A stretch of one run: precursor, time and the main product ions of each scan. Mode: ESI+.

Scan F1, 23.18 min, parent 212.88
102.43 47
115.34 36
115.36 40
116.32 36
117.32 37
126.24 40
143.14 51
144.14 85
145.15 46
155.07 77
156.07 78
169.01 739
170.01 350
171.01 77
180.97 38
197.90 214
198.90 42
212.88 999

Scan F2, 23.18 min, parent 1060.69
91.46 999
156.95 74
158.95 811
174.04 61
175.04 50
175.97 89
224.70 72
226.70 423
247.80 63
294.75 60
363.09 291
431.72 292
432.73 66
500.62 210
569.78 123
639.20 98
806.57 58
816.11 57

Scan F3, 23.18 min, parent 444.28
75.66 67
83.63 50
91.46 53
99.48 51
101.46 63
158.95 65
172.84 62
198.95 36
213.93 38
238.70 123
305.03 39
307.04 39
326.22 43
360.82 60
374.51 44
426.10 58
442.23 44
444.28 999

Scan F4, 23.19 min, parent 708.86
91.46 523
156.95 74
158.95 183
226.71 999
227.71 48
363.09 49
708.68 79

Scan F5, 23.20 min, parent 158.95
65.68 208
72.69 69
77.61 61
91.46 999
103.43 142
111.37 59
115.34 132
159.05 76

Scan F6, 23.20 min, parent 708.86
91.46 445
158.95 136
226.71 999
227.71 57
294.75 49
363.09 119
431.72 62
706.61 43
708.69 78

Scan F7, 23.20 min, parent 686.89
57.84 122
81.58 69
91.46 215
107.30 50
141.18 60
183.98 75
193.95 87
204.85 75
209.90 62
226.71 65
274.64 58
361.37 53
456.54 54
666.08 80
667.45 62
685.09 107
686.89 999
687.06 68

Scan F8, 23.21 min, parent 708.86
91.46 613
156.95 54
158.95 112
226.71 999
227.71 75
228.70 53
294.75 116
363.09 118
431.72 67
708.68 90

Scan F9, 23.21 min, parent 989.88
81.52 44
91.46 999
156.95 160
158.95 623
165.06 41
197.95 43
226.70 489
226.81 42
282.76 41
294.75 58
363.09 390
364.11 102
431.72 261
498.58 100
500.62 119
569.77 75
639.19 43
987.19 70

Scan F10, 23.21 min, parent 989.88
69.74 64
91.46 999
92.45 63
156.95 103
158.95 461
162.02 86
162.90 60
182.94 60
226.71 555
294.75 86
349.00 55
361.07 52
363.09 176
431.72 340
500.61 195
569.77 106
727.99 54
848.91 54

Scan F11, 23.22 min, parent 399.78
81.58 103
94.48 74
101.46 142
130.21 53
157.08 90
165.06 47
181.97 47
191.94 59
202.83 74
216.95 49
235.87 76
325.10 47
363.38 68
368.39 64
370.06 76
397.78 53
399.72 88
399.78 999

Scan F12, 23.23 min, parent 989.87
57.84 61
91.46 999
95.53 68
156.95 147
158.95 365
159.95 125
174.04 61
175.97 45
224.89 45
226.71 467
301.01 46
305.01 72
332.19 54
363.09 332
431.71 299
432.73 47
500.61 94
569.78 71

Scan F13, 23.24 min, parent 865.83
59.81 101
73.68 116
91.46 146
130.16 74
158.95 144
174.03 107
175.97 87
224.80 71
226.71 149
229.85 70
242.67 114
264.77 79
294.75 76
356.18 89
363.09 69
387.55 70
865.76 413
865.83 999

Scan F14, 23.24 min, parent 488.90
81.52 258
81.58 158
91.46 207
101.46 47
117.36 54
150.13 63
158.95 141
165.07 288
166.06 87
176.96 55
191.93 66
216.69 212
226.71 103
273.91 51
352.33 54
359.49 65
471.53 77
488.90 999

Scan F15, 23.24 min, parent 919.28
57.84 50
91.46 999
94.48 75
99.53 46
156.95 137
158.95 334
174.04 47
226.71 646
228.71 62
292.74 54
294.75 55
296.81 46
361.07 49
363.09 489
431.72 370
708.86 51
919.12 73
919.64 69

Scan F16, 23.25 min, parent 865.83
91.45 455
143.02 74
156.95 62
158.95 171
173.96 64
174.94 66
175.96 171
226.71 255
227.80 59
242.67 210
261.96 61
381.41 78
431.72 77
639.18 67
863.14 67
865.56 99
865.76 411
865.83 999

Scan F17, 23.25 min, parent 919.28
91.46 999
101.49 59
156.95 119
158.95 368
174.04 69
183.98 41
224.70 114
226.71 754
294.75 98
363.10 278
385.51 44
431.72 317
432.73 48
500.62 61
569.77 56
624.58 50
708.87 50

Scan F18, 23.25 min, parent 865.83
73.68 49
81.51 42
91.46 167
134.16 39
156.95 54
158.95 47
174.04 78
175.04 102
226.70 77
242.67 55
298.92 36
350.26 33
379.19 41
447.88 33
500.61 34
864.14 40
865.76 214
865.83 999

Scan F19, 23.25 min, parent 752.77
67.70 33
91.46 101
119.22 28
135.14 28
158.95 29
159.02 29
200.76 29
212.88 33
226.71 56
238.91 46
270.98 38
278.90 30
294.76 29
386.74 28
750.84 54
752.77 999
752.82 52
752.92 51

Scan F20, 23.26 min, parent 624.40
60.79 45
89.56 41
91.46 58
101.47 51
174.04 42
214.69 42
226.70 42
286.92 45
479.86 41
486.28 48
549.94 43
603.28 42
622.55 314
624.40 999
624.44 232
624.53 46
624.58 53
624.61 243

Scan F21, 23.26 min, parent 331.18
57.84 118
91.53 111
118.34 111
121.33 159
129.13 129
158.09 306
170.02 151
183.98 129
184.98 100
194.95 122
204.88 159
218.83 147
257.87 122
262.84 170
264.86 100
284.93 103
316.08 129
331.18 999

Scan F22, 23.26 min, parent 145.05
63.65 861
104.32 135
122.19 256
132.12 999

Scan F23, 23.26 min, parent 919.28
91.46 999
156.95 75
158.95 577
174.04 40
226.71 539
227.71 69
294.75 107
363.09 339
429.69 43
431.72 195
500.62 60
569.78 71
919.12 43

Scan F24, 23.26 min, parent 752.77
67.74 70
91.46 125
99.49 48
101.46 47
117.36 63
143.15 44
158.95 53
184.98 53
212.79 44
226.71 125
307.01 48
340.32 44
452.46 57
551.99 44
685.85 44
750.85 55
752.77 999
752.93 111

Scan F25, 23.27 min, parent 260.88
101.45 210
146.12 410
147.12 157
174.97 356
177.92 119
193.94 232
260.88 999

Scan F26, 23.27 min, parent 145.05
63.65 999
104.32 130
122.19 251
132.12 719

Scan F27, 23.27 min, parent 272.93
81.51 59
91.46 51
99.49 81
106.41 74
132.12 55
158.05 32
159.05 38
160.06 30
171.03 74
185.95 70
187.93 104
198.94 59
213.86 74
272.86 47
272.89 45
272.93 999

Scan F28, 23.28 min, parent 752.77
91.45 97
102.44 56
158.95 75
174.04 40
175.97 41
184.98 35
203.88 42
212.93 37
216.69 56
226.71 55
282.00 36
380.54 35
399.62 46
405.44 39
750.85 112
752.77 999
752.93 41
753.00 45

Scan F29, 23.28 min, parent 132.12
59.82 110
60.79 62
63.65 68
83.61 161
86.52 41
86.62 294
101.46 96
104.32 44
122.19 93
124.18 43
129.24 67
130.33 999
132.12 296
132.26 182

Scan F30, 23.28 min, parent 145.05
63.65 999
104.32 140
122.19 203
132.12 922

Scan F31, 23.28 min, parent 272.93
123.23 66
126.16 62
146.14 46
159.05 73
159.36 40
160.01 35
171.99 42
192.93 42
204.84 29
272.90 77
272.93 999
272.97 48

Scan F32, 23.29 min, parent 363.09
91.46 999
158.95 319
226.71 223

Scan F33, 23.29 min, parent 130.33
46.92 250
47.92 122
59.82 195
60.79 131
61.79 96
74.72 122
83.61 232
86.62 142
88.62 999
89.61 136
130.23 99
130.33 433

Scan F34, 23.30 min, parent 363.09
91.46 999
158.95 495
226.71 129

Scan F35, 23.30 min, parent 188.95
79.64 40
89.53 154
91.53 149
106.42 43
116.32 143
118.32 132
119.32 51
128.23 61
130.21 43
143.14 50
143.15 84
144.16 39
146.15 40
155.07 42
169.01 120
171.02 560
172.01 51
188.95 999

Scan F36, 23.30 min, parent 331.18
91.53 107
109.40 39
129.13 77
158.09 51
159.08 49
171.03 255
181.97 53
221.89 67
228.85 57
244.86 57
255.86 57
256.86 67
262.88 41
264.88 47
269.87 99
301.00 152
302.77 49
331.18 999

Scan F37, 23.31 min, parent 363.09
91.46 999
158.95 401
226.71 110

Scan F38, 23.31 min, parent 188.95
65.74 60
80.62 30
81.64 28
91.53 51
106.42 27
115.33 65
116.32 67
117.32 30
118.32 194
119.31 29
124.32 29
130.23 32
143.15 146
144.16 68
154.08 36
169.01 144
171.02 380
188.95 999

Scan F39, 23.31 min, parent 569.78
91.46 508
158.95 180
226.71 999

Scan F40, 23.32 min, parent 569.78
91.46 271
158.95 186
226.71 999
227.71 57

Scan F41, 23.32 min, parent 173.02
67.74 52
68.73 27
68.74 31
77.64 71
91.53 43
103.42 24
103.43 38
105.41 102
106.42 41
107.41 30
117.32 35
127.24 38
130.23 35
144.14 52
144.16 31
169.01 25
171.02 46
173.02 999

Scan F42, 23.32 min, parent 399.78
72.73 45
81.58 238
94.48 55
95.48 84
108.38 63
109.38 69
119.22 65
139.12 36
150.13 45
164.17 41
193.94 109
209.90 48
212.92 41
226.88 55
325.14 61
399.72 41
399.78 999
399.82 55

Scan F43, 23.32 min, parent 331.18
93.53 98
119.34 85
128.78 41
145.13 77
155.11 95
158.09 162
165.00 56
171.03 92
193.94 46
256.87 44
272.87 85
300.00 67
301.01 49
315.07 100
316.09 74
331.14 77
331.18 999

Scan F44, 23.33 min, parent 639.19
91.46 235
158.95 176
226.71 999

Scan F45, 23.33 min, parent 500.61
91.46 949
101.47 50
158.95 839
226.71 999
227.71 43
228.71 50

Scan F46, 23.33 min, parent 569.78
91.46 460
158.95 233
226.71 999
569.45 46

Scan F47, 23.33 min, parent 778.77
91.46 870
158.95 97
226.71 999
292.74 47
294.75 64
363.09 219
431.72 159

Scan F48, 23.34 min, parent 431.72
91.46 999
101.46 116
158.95 962
226.71 629
430.10 53

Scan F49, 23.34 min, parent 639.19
91.46 508
158.95 160
226.71 999
294.75 60
638.94 61

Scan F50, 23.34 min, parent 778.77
91.46 780
156.95 59
158.95 232
226.71 999
294.75 82
363.09 192
431.72 41
778.67 62

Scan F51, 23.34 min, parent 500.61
59.82 63
91.46 999
158.95 682
226.71 751

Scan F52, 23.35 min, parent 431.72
91.46 999
101.46 211
158.95 964
226.71 639
430.10 42

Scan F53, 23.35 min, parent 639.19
91.46 506
158.95 142
226.71 999
227.71 67
363.09 61
638.94 66

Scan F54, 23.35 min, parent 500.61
91.46 999
158.95 627
226.71 921
227.71 66

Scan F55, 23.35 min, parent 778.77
91.46 574
158.95 92
226.71 999
363.09 123
431.71 87
778.67 42

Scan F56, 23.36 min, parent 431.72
91.46 999
101.46 88
158.95 928
226.71 623
430.10 50

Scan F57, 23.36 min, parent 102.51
46.92 76
58.83 677
59.82 346
60.81 50
72.72 114
74.72 296
102.51 999

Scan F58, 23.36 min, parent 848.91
91.46 999
156.95 80
158.95 359
174.04 58
226.71 792
294.75 95
361.06 50
363.09 224
431.72 272
569.77 46

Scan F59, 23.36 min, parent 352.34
67.69 78
80.60 55
81.51 211
81.58 999
83.50 56
91.46 195
94.48 304
95.48 94
108.38 155
122.29 93
150.13 230
158.95 61
165.07 431
193.95 510
209.89 127
222.85 87
222.87 58
236.85 56

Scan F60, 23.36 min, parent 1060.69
59.81 60
91.46 999
97.45 60
158.95 558
177.06 63
226.71 585
265.71 68
361.07 74
363.09 318
431.72 385
476.35 57
500.62 216
538.60 56
567.72 62
569.77 174
573.96 74
639.20 177
708.86 125

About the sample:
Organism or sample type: Pseudomonas aeruginosa
MS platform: timsTOF Pro
Strain: isolate MHH16050
Method: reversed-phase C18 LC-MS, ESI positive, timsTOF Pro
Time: grown to OD600 about 2
Material: bacterial cell pellet
Medium: LB medium
Extract: methanol
Dataset: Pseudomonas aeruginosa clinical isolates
